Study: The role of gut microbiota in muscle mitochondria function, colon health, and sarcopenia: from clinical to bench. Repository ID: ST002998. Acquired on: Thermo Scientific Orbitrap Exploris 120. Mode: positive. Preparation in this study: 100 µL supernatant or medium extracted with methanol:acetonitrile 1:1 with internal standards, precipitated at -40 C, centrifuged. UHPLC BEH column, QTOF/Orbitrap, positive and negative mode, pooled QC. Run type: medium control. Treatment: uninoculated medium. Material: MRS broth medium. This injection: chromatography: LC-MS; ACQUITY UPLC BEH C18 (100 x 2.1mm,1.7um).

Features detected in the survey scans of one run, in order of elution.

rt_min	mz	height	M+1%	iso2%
4.52	549.8	7.3e6	33	-
4.52	550.3	4.0e6	38	-
4.52	396.2	2.4e6	-	-
4.52	574.3	2.2e6	29	-
4.52	444.2	1.8e6	15	26
4.52	451.2	1.2e6	-	-
4.52	674.8	7.0e5	-	-
4.52	233.1	6.7e5	-	-
4.52	294.6	6.4e5	-	-
4.52	456.2	6.3e5	-	-
4.52	1070.0	5.7e5	-	-
4.52	678.3	5.4e5	-	-
4.52	657.3	5.3e5	-	-
4.53	391.7	3.9e6	-	-
4.53	803.4	3.7e6	42	11
4.53	279.1	2.0e6	-	-
4.53	624.3	2.0e6	30	21
4.53	728.8	1.8e6	-	-
4.53	781.4	1.6e6	46	-
4.53	465.1	1.0e6	-	-
4.53	559.3	9.4e5	-	-
4.53	743.9	8.1e5	31	-
4.53	743.4	7.6e5	75	-
4.53	441.7	6.9e5	-	-
4.53	559.8	5.9e5	-	-
4.53	779.4	5.9e5	-	-
4.53	941.5	5.8e5	-	-
4.53	686.3	5.7e5	-	-
4.54	244.2	2.9e6	11	-
4.54	728.3	2.4e6	31	-
4.54	542.3	2.4e6	37	-
4.54	668.8	1.8e6	-	-
4.54	759.9	1.6e6	37	-
4.54	844.4	1.3e6	-	-
4.54	760.4	1.3e6	26	-
4.54	626.8	1.3e6	-	-
4.54	438.7	1.0e6	-	-
4.54	816.4	1.0e6	-	-
4.54	871.9	7.5e5	43	-
4.54	627.3	7.0e5	-	-
